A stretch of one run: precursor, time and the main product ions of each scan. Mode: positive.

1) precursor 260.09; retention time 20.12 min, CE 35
243.26 5
242.16 37
140.08 3
99.07 6
97.99 100

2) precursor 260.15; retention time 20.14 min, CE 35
243.21 4
242.08 34
140.02 3
99.10 6
97.99 100

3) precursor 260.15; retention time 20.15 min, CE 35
243.21 5
242.16 33
140.05 4
99.08 4
98.00 100

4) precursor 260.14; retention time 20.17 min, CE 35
243.19 4
242.10 33
140.11 3
99.08 6
98.03 100

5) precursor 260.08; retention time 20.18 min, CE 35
243.25 5
242.15 35
140.12 3
99.09 6
98.03 100

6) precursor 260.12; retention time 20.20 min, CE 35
243.15 4
242.09 33
140.07 3
99.03 6
98.03 100

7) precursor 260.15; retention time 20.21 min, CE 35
243.19 5
242.06 34
140.09 4
98.98 6
98.02 100

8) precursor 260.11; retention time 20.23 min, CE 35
243.26 4
242.12 35
140.09 3
99.00 7
98.00 100

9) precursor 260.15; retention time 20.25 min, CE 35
243.16 4
242.13 33
140.13 3
99.10 5
98.07 100

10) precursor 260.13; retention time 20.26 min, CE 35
243.27 5
242.23 32
140.13 3
99.14 4
98.03 100

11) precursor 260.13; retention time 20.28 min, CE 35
243.16 6
242.12 32
140.14 4
99.08 5
97.99 100

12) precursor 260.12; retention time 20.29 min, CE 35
243.19 4
242.10 35
140.01 4
99.01 5
97.98 100

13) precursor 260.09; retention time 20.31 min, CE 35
243.13 5
242.12 30
140.15 4
99.15 6
97.97 100

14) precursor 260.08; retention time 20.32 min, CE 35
243.20 3
242.09 35
140.17 3
99.08 5
97.99 100

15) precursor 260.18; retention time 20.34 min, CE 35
243.14 5
242.13 33
140.03 3
99.10 6
98.08 100

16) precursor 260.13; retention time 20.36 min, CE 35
243.20 3
242.09 35
140.09 3
99.00 6
97.99 100

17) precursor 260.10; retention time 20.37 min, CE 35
243.14 4
242.11 30
140.09 4
99.11 6
98.01 100

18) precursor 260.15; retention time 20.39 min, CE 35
243.24 5
242.15 35
140.13 2
99.01 5
97.99 100

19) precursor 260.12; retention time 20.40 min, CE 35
243.27 4
242.13 35
140.13 4
99.16 5
98.03 100

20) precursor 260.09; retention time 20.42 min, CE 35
243.21 3
242.06 33
140.09 3
99.10 4
97.99 100

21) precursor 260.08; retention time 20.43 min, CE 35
243.14 5
242.07 32
140.13 4
98.97 5
98.00 100

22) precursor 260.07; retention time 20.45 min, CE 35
243.19 4
242.19 30
140.08 3
99.08 6
98.02 100

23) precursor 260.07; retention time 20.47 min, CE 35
243.16 5
242.11 33
140.09 3
98.97 4
97.95 100

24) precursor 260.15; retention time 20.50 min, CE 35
243.19 3
242.13 29
140.14 3
99.09 5
98.04 100

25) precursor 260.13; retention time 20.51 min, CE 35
243.08 4
242.13 31
140.09 3
99.12 6
98.00 100

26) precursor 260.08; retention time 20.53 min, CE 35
243.22 5
242.13 30
140.07 3
99.10 5
98.00 100

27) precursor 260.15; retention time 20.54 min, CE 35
243.19 4
242.10 34
140.00 3
99.07 6
98.01 100

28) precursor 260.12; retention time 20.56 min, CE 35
243.08 4
242.11 31
140.00 3
98.99 5
97.99 100

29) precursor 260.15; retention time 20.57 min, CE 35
243.14 5
242.22 32
140.12 3
99.07 5
98.02 100

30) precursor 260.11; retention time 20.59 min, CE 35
243.18 3
242.06 27
140.08 4
99.01 6
97.97 100

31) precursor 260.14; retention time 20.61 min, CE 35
243.15 4
242.08 32
140.07 4
99.05 6
98.02 100

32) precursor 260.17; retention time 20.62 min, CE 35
243.16 5
242.14 33
140.07 3
99.01 5
98.02 100

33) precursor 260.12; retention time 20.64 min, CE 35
243.10 5
242.13 34
139.94 4
98.97 6
97.97 100

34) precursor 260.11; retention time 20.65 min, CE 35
243.19 4
242.08 33
140.01 4
99.10 5
97.98 100

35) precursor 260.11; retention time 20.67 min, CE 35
243.19 5
242.14 31
140.11 3
99.13 6
98.05 100

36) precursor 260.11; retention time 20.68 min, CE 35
243.16 3
242.13 33
140.02 4
99.08 5
97.97 100

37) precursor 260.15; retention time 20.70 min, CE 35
243.15 4
242.14 32
140.03 3
99.08 5
97.99 100

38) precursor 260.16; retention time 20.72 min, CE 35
243.22 5
242.23 30
140.07 4
99.12 5
98.12 100

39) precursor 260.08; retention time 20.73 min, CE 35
243.17 4
242.12 34
140.07 4
99.10 5
98.00 100

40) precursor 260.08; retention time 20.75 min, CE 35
243.17 4
242.09 31
140.07 4
99.07 6
97.98 100

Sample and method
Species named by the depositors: Lotus japonicus
Instrument: LTQ-FT (Thermo Fisher Scientific)
Sample: organism: Lotus japonicus; ecotype: MG-20; tissue: flower
Data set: Metabolic profiling of flavonoids in Lotus japonicus
